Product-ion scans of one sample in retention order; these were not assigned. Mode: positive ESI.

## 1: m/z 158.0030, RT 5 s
55.935 (5)  78.997 (10)  84.960 (2)  88.968 (1)  97.008 (41)  106.992 (50)  111.968 (1)  112.112 (1)  125.003 (100)  128.951 (6)  135.945 (3)  146.961 (3)  153.956 (2)  158.003 (2)

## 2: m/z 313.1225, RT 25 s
168.063 (73)  180.088 (25)  186.061 (16)  209.126 (4)  210.061 (100)  211.063 (9)  211.093 (5)  228.072 (60)  229.073 (5)  235.092 (5)  253.103 (42)  254.106 (4)  295.113 (39)  296.118 (5)

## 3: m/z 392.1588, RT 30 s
149.023 (22)  163.028 (20)  164.023 (11)  189.044 (13)  207.054 (28)  218.070 (18)  229.086 (11)  233.070 (76)  251.080 (39)  257.081 (11)  258.064 (34)  276.075 (100)  344.139 (14)  392.159 (58)

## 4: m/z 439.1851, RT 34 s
56.965 (3)  133.017 (6)  151.028 (4)  173.048 (4)  189.007 (5)  189.043 (9)  191.059 (79)  207.018 (4)  209.070 (19)  273.064 (5)  287.080 (37)  291.075 (3)  305.090 (100)  306.094 (6)

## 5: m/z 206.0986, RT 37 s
56.965 (3)  84.960 (2)  87.044 (2)  89.060 (2)  104.031 (2)  105.039 (2)  113.036 (2)  117.038 (3)  126.044 (12)  137.047 (3)  139.052 (100)  147.023 (2)  148.057 (10)  165.034 (3)

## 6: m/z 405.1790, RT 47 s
84.960 (1)  181.054 (1)  187.028 (1)  199.064 (39)  217.075 (54)  218.078 (2)  227.059 (19)  235.086 (5)  245.070 (100)  246.072 (3)  263.080 (11)  323.153 (3)  341.164 (7)  359.175 (7)

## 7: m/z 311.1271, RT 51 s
72.081 (3)  84.960 (16)  89.060 (2)  102.970 (3)  103.039 (2)  114.091 (2)  170.049 (3)  188.059 (9)  198.044 (17)  206.070 (2)  216.055 (100)  217.058 (3)  234.065 (19)  311.127 (6)

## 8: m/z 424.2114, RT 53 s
84.960 (5)  114.091 (4)  188.060 (4)  190.075 (2)  198.044 (21)  216.055 (100)  217.058 (3)  227.028 (2)  234.065 (22)  261.004 (4)  310.981 (2)  311.127 (43)  312.130 (3)  329.138 (8)

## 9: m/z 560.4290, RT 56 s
114.091 (7)  188.060 (11)  245.081 (7)  282.253 (5)  288.091 (6)  306.101 (54)  330.111 (5)  334.096 (100)  335.100 (10)  352.107 (45)  353.002 (8)  368.932 (6)  404.100 (7)  529.618 (5)

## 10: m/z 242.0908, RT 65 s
56.965 (3)  72.081 (3)  84.960 (10)  86.097 (3)  123.080 (5)  133.032 (4)  139.052 (8)  152.070 (8)  161.065 (100)  197.049 (3)  213.044 (6)  215.060 (4)  231.054 (3)  242.091 (8)

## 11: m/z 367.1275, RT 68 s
90.977 (3)  114.092 (2)  163.028 (7)  189.043 (7)  207.054 (16)  233.070 (20)  240.018 (3)  251.080 (11)  258.028 (2)  259.085 (2)  277.096 (25)  321.122 (100)  322.125 (5)  343.880 (2)

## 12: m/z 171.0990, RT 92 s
56.965 (6)  70.065 (100)  71.069 (9)  84.960 (18)  88.953 (16)  89.071 (3)  102.970 (4)  106.963 (4)  111.080 (3)  112.076 (3)  130.966 (3)  148.977 (7)  153.091 (2)  171.100 (11)

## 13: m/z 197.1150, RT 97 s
56.966 (4)  70.067 (4)  72.082 (4)  84.961 (15)  89.061 (5)  103.075 (4)  136.076 (5)  139.073 (20)  150.091 (7)  156.974 (9)  168.102 (4)  174.985 (100)  179.990 (5)  197.114 (48)

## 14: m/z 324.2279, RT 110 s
72.081 (8)  84.960 (7)  86.097 (8)  100.076 (9)  114.091 (22)  128.107 (4)  149.012 (8)  157.134 (7)  194.118 (10)  210.160 (9)  224.176 (16)  278.186 (8)  306.217 (4)  324.225 (100)

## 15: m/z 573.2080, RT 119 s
58.071 (5)  91.927 (7)  100.101 (6)  136.941 (6)  207.054 (13)  233.069 (40)  251.081 (13)  277.096 (37)  321.122 (31)  358.925 (7)  365.147 (59)  466.813 (8)  527.201 (100)  551.799 (7)

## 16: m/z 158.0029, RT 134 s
55.935 (2)  56.965 (2)  69.070 (1)  78.997 (8)  84.081 (2)  97.008 (44)  97.065 (2)  106.992 (45)  112.076 (1)  112.112 (1)  125.003 (100)  128.951 (2)  148.019 (1)  158.003 (2)

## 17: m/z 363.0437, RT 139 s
84.960 (6)  180.045 (8)  198.055 (4)  208.040 (27)  226.050 (10)  271.086 (3)  275.109 (4)  305.157 (12)  317.037 (7)  335.048 (35)  344.054 (3)  353.060 (100)  354.062 (7)  363.044 (52)

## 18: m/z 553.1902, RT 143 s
75.950 (4)  81.030 (4)  89.060 (10)  133.086 (6)  171.850 (5)  209.233 (5)  227.201 (12)  349.184 (6)  407.189 (9)  418.388 (5)  431.143 (5)  473.196 (9)  553.184 (100)

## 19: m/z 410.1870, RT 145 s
123.023 (4)  163.028 (11)  189.044 (9)  193.065 (13)  207.054 (13)  233.071 (26)  234.074 (4)  251.080 (11)  259.085 (4)  277.096 (15)  321.121 (6)  351.189 (7)  365.149 (8)  410.186 (100)

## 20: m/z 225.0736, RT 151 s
56.965 (8)  84.960 (9)  123.080 (5)  124.076 (13)  151.073 (5)  166.087 (6)  174.985 (11)  176.037 (5)  183.113 (9)  184.969 (100)  207.099 (4)  207.151 (18)  207.986 (9)  225.074 (55)

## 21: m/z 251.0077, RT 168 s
56.965 (8)  84.960 (5)  205.002 (6)  206.981 (7)  223.013 (100)  224.014 (6)  224.992 (48)  227.035 (20)  228.036 (5)  229.013 (5)  241.023 (90)  242.024 (6)  243.003 (28)  251.008 (15)

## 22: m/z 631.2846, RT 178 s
163.028 (26)  189.043 (24)  207.054 (49)  233.070 (77)  251.080 (36)  259.085 (10)  277.096 (62)  321.122 (25)  347.138 (10)  365.149 (12)  391.164 (10)  541.253 (10)  585.280 (100)  586.283 (11)

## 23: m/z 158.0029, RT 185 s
56.965 (2)  78.997 (9)  97.008 (43)  97.065 (1)  106.992 (45)  112.112 (1)  125.003 (100)  125.054 (1)  148.019 (1)  158.003 (2)

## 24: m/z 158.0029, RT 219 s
78.997 (9)  97.008 (43)  106.992 (48)  121.005 (1)  125.003 (100)  130.009 (3)  148.019 (1)  158.003 (2)

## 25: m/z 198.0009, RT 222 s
56.965 (2)  95.085 (2)  97.008 (3)  106.992 (10)  121.101 (3)  123.080 (2)  125.003 (23)  156.974 (8)  158.003 (12)  174.985 (100)  175.985 (2)  176.013 (6)  179.990 (4)  198.001 (38)

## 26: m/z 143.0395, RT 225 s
56.965 (12)  70.013 (18)  78.997 (4)  79.018 (100)  84.960 (85)  88.023 (41)  97.008 (16)  98.096 (4)  102.013 (5)  102.970 (19)  113.964 (2)  120.024 (72)  120.981 (7)  138.034 (3)

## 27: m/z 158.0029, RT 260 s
55.055 (1)  56.965 (2)  69.070 (12)  78.997 (8)  97.008 (41)  97.065 (1)  105.033 (1)  106.992 (44)  111.117 (3)  112.076 (1)  112.112 (2)  125.002 (100)  148.018 (2)  158.003 (2)

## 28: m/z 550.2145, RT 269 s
89.060 (6)  172.943 (5)  381.315 (5)  393.210 (12)  399.326 (9)  411.220 (23)  417.336 (5)  429.231 (100)  430.234 (9)  447.242 (60)  448.245 (6)  509.188 (37)  527.198 (92)  528.202 (9)

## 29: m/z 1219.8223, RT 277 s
235.148 (7)  243.138 (11)  245.153 (10)  253.158 (9)  271.169 (18)  307.241 (11)  317.226 (11)  335.236 (34)  353.248 (100)  354.251 (8)  371.258 (41)  389.269 (57)  390.272 (5)  407.279 (29)

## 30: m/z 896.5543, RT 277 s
243.138 (17)  245.153 (8)  271.169 (14)  307.241 (17)  317.226 (7)  335.237 (30)  353.248 (100)  354.251 (9)  357.279 (34)  371.258 (40)  389.269 (63)  392.316 (9)  407.279 (60)  424.306 (7)

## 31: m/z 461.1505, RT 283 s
69.034 (5)  83.049 (3)  91.057 (2)  111.044 (3)  129.055 (11)  149.045 (2)  167.055 (5)  185.063 (2)  225.043 (2)  281.050 (12)  283.030 (9)  297.082 (7)  299.061 (100)  300.062 (11)

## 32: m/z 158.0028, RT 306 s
56.965 (2)  57.070 (2)  69.070 (1)  78.997 (7)  86.097 (1)  97.008 (43)  100.024 (3)  102.091 (3)  106.992 (42)  112.076 (1)  112.112 (3)  125.003 (100)  130.008 (1)  148.019 (2)

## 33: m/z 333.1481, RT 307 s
56.965 (2)  95.085 (1)  225.116 (3)  243.127 (20)  251.094 (2)  261.137 (8)  269.106 (29)  270.110 (1)  287.116 (100)  288.120 (6)  292.121 (3)  305.126 (8)  310.132 (3)

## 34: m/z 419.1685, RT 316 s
81.068 (1)  123.114 (1)  221.154 (1)  337.112 (4)  355.124 (3)  364.131 (3)  373.136 (39)  374.138 (3)  382.141 (2)  391.146 (100)  392.150 (8)  396.151 (2)  409.157 (11)  414.162 (5)

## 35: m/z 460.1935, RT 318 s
162.112 (6)  337.111 (3)  355.123 (2)  373.135 (20)  374.139 (1)  391.146 (100)  392.149 (7)  396.151 (6)  409.156 (9)  414.162 (16)  415.164 (2)

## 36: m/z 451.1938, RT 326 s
81.070 (2)  89.060 (2)  95.085 (2)  351.128 (4)  369.141 (4)  387.151 (32)  388.155 (3)  391.208 (3)  405.162 (100)  406.165 (9)  410.166 (6)  423.173 (12)  428.180 (15)  446.191 (5)

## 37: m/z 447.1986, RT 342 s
95.086 (2)  249.185 (3)  365.144 (7)  383.156 (13)  392.162 (8)  392.664 (3)  401.167 (82)  401.669 (4)  402.170 (6)  419.178 (100)  420.181 (8)  424.183 (3)  437.188 (10)  442.194 (4)

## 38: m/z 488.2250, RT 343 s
231.174 (2)  291.195 (1)  351.217 (1)  365.144 (6)  383.156 (8)  401.167 (63)  402.170 (6)  419.178 (100)  420.181 (9)  424.183 (6)  437.188 (8)  442.193 (10)  443.196 (1)

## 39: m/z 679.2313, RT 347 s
56.965 (5)  89.060 (9)  148.994 (16)  167.005 (30)  223.013 (25)  241.023 (27)  353.040 (65)  354.041 (6)  371.051 (100)  372.052 (12)  401.167 (7)  419.178 (15)  475.184 (6)  679.232 (41)

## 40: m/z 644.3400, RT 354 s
56.965 (8)  87.044 (4)  89.060 (8)  133.086 (4)  136.922 (8)  154.932 (32)  172.943 (100)  190.953 (71)  195.959 (40)  213.969 (27)  521.261 (15)  539.272 (60)  540.275 (7)  557.282 (13)

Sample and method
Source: Homo sapiens
Instrument: Q Exactive
Study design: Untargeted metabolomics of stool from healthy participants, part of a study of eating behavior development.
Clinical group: healthy
Method: C18 RP-UHPLC, Q Exactive, positive mode
Extract: ethanol-water (9:1)
Material: stool
Title: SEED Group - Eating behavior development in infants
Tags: Metabolomics
MassIVE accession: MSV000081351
